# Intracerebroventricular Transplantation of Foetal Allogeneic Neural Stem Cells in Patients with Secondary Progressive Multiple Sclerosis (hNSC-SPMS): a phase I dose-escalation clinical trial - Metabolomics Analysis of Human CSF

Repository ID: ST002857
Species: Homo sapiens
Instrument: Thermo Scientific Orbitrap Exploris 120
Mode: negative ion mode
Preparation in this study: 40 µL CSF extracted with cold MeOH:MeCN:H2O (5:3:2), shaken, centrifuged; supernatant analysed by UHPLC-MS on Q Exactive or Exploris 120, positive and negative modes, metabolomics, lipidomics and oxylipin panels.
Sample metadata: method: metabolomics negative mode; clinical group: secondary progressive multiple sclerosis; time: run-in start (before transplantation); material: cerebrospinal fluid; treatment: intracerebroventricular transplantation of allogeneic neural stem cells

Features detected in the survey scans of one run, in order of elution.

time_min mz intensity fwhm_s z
0.62 182.898 1.0e5 4 -
0.62 640.999 9.3e4 2 -
0.62 153.869 8.9e4 3 -
0.62 103.004 8.3e4 4 -
0.62 464.986 8.3e4 2 -
0.62 515.993 8.0e4 2 -
0.62 632.204 7.0e4 3 -
0.62 181.900 6.9e4 3 -
0.63 96.970 4.9e5 4 -
0.63 193.979 2.6e5 3 -
0.63 694.002 2.2e5 2 -
0.63 696.665 1.9e5 2 -
0.63 123.949 1.6e5 2 -
0.63 500.090 1.4e5 3 -
0.63 199.805 1.3e5 3 -
0.63 211.001 1.3e5 3 -
0.63 872.010 1.2e5 2 -
0.63 517.324 7.5e4 1 -
0.63 148.864 4.3e5 2 -
0.63 72.943 2.4e5 3 -
0.63 647.128 1.9e5 4 -
0.63 117.019 1.9e5 4 -
0.63 423.074 1.8e5 3 -
0.63 132.030 1.7e5 3 -
0.63 396.115 1.3e5 3 -
0.63 719.149 1.1e5 3 -
0.63 344.075 1.0e5 3 -
0.63 804.003 9.6e4 1 -
0.63 462.990 9.4e4 2 -
0.63 605.663 7.7e4 2 -
0.63 587.994 6.8e4 2 -
0.64 497.093 8.0e5 4 -
0.64 571.112 5.4e5 4 1
0.64 140.976 4.7e5 2 -
0.64 142.973 4.2e5 3 -
0.64 193.035 3.8e5 3 -
0.64 195.976 3.5e5 3 -
0.64 170.829 3.5e5 3 -
0.64 838.006 2.5e5 2 1
0.64 836.009 2.4e5 1 -
0.64 259.013 2.2e5 2 -
0.64 874.007 2.1e5 2 -
0.64 694.667 2.0e5 2 -
0.64 409.986 1.5e5 1 -
0.64 766.003 1.4e5 2 -
0.64 499.656 1.4e5 1 -
0.64 783.672 1.4e5 2 -
0.64 783.005 1.3e5 2 -
0.64 587.329 1.2e5 2 -
0.64 301.983 1.1e5 2 -
0.64 99.009 1.0e5 3 -
0.64 800.674 1.0e5 1 -
0.64 247.094 1.0e5 2 -
0.64 105.019 7.5e5 3 -
0.64 695.333 2.9e5 1 -
0.64 87.973 2.6e5 2 -
0.64 296.038 2.5e5 2 -
0.64 89.970 2.1e5 3 -
0.64 697.996 1.5e5 1 -
0.64 574.109 1.3e5 3 -
0.64 642.330 1.3e5 2 -
0.64 140.012 1.0e5 2 -
0.65 204.825 7.5e5 1 -
0.65 202.828 5.7e5 1 -
0.65 248.966 3.0e5 1 -
0.65 365.246 2.6e5 4 -
0.65 250.963 2.0e5 2 -
0.65 262.784 1.1e6 1 -
0.65 182.947 7.0e5 1 -
0.65 499.089 4.3e5 5 -
0.65 498.093 2.8e5 4 -
0.65 160.842 1.5e5 3 -
0.65 784.511 6.1e5 1 -
0.66 740.458 6.0e5 2 -
0.66 284.775 1.3e6 1 -
0.66 260.979 7.6e5 1 -
0.66 108.902 4.3e5 1 -
0.66 262.976 3.7e5 1 -
0.66 124.991 3.6e5 5 -
0.66 110.899 2.4e5 1 -
0.67 205.017 1.2e6 1 -
0.67 350.963 1.4e6 1 -
0.67 213.017 1.2e6 1 -
0.67 128.035 1.1e6 1 -
0.67 403.021 7.5e5 1 -
0.67 285.024 4.1e5 1 -
0.68 358.995 1.4e6 1 -
0.68 309.068 1.3e6 1 -
0.68 276.992 1.0e6 1 -
0.68 391.071 1.0e6 1 -
0.68 213.049 9.7e5 1 -
0.68 403.083 9.5e5 1 -
0.68 473.074 9.0e5 1 -
0.68 440.998 8.3e5 1 -
0.68 797.041 7.0e5 1 -
0.68 701.023 6.9e5 1 -
0.68 555.077 6.5e5 1 -
0.68 267.046 6.1e5 1 -
0.68 523.001 5.6e5 2 -
0.68 377.055 5.4e5 1 -
0.68 567.006 5.1e5 1 -
0.68 194.989 5.0e5 2 -
0.68 159.030 4.1e5 1 -
0.68 267.073 4.0e5 2 -
0.68 322.968 2.8e5 3 -
0.68 649.010 2.6e5 2 -
0.68 295.052 2.5e5 1 -
0.68 325.125 1.4e6 1 -
0.68 739.000 1.2e6 1 1
0.68 118.051 1.2e6 2 -
0.68 200.054 1.1e6 1 -
0.68 376.071 7.6e5 1 -
0.68 235.020 6.8e5 1 -
0.68 821.003 6.3e5 1 -
0.68 307.065 5.6e5 1 -
0.68 249.047 5.3e5 1 -
0.68 298.114 5.1e5 1 -
0.68 343.062 5.0e5 2 -
0.68 605.004 4.9e5 1 -
0.68 125.024 4.7e5 1 -
0.68 186.038 4.6e5 1 -
0.68 170.043 4.0e5 1 -
0.68 331.050 3.3e5 2 -
0.68 672.991 3.2e5 1 -
0.68 197.067 2.8e5 1 -
0.68 104.035 2.4e5 1 -
0.68 201.071 1.3e5 1 -
0.69 130.062 1.0e6 1 -
0.69 642.981 8.5e5 4 -
0.69 197.032 7.1e5 1 -
0.69 724.984 5.7e5 2 -
0.69 121.051 5.7e5 1 -
0.69 577.010 4.1e5 4 -
0.69 83.025 4.1e5 1 -
0.69 413.053 3.6e5 2 -
0.69 806.987 3.4e5 2 -
0.69 317.023 3.0e5 1 -
0.69 579.038 1.8e5 2 -
0.69 154.062 1.2e6 2 -
0.69 199.059 6.2e5 1 -
0.69 297.119 4.4e5 1 -
0.69 495.056 3.3e5 1 -
0.69 464.959 3.0e5 8 -
0.69 496.010 1.9e5 3 -
0.69 201.035 7.2e5 1 -
0.69 245.002 1.7e5 2 -
0.70 145.014 1.4e6 1 -
0.70 197.043 1.2e6 2 -
0.70 191.020 1.1e6 1 -
0.70 255.012 1.0e6 1 -
0.70 337.015 9.8e5 1 -
0.70 245.064 7.6e5 1 -
0.70 353.073 7.5e5 1 -
0.70 310.151 7.3e5 1 -
0.70 83.014 6.9e5 1 -
0.70 294.094 6.8e5 1 -
0.70 184.059 6.7e5 1 -
0.70 241.012 6.4e5 1 -
0.70 165.077 6.2e5 1 -
0.70 73.030 4.8e5 3 -
0.70 130.944 3.3e5 2 -
0.70 171.103 2.6e5 2 -
0.70 183.027 2.5e5 2 -
0.70 560.978 1.4e6 8 1
0.70 167.044 4.0e5 4 -
0.70 567.027 3.6e5 5 -
0.70 414.006 2.4e5 7 -
0.70 553.012 2.1e5 6 -
0.70 504.952 1.4e5 2 -
0.71 696.989 1.2e6 8 -
0.71 495.006 1.0e6 8 -
0.71 600.971 7.6e5 7 -
0.71 682.974 5.7e5 7 -
0.71 620.968 5.3e5 7 -
0.71 246.075 4.6e5 2 -
0.71 572.976 3.3e5 3 -
0.71 788.937 3.1e5 6 -
0.71 74.025 3.1e5 5 -
0.71 382.956 2.7e5 8 -
0.71 397.975 1.8e5 9 -
0.71 164.072 9.5e5 2 -
0.71 467.011 6.6e5 3 -
0.71 666.942 6.5e5 7 -
0.71 408.969 3.2e5 4 -
0.71 546.963 3.0e5 4 -
0.71 326.966 2.8e5 4 -
0.71 628.966 2.8e5 4 -
0.71 764.976 2.7e5 4 -
0.71 860.995 2.5e5 7 -
0.71 525.017 2.5e5 4 -
0.71 585.965 2.5e5 4 -
0.71 712.984 2.1e5 2 -
0.71 574.953 2.0e5 5 -
0.71 590.941 1.9e5 2 -
0.71 822.983 1.9e5 2 -
0.71 755.953 1.7e5 2 -
0.72 232.966 1.4e6 9 -
0.72 591.025 9.8e5 8 -
0.72 436.964 8.7e5 8 -
0.72 354.961 7.6e5 4 -
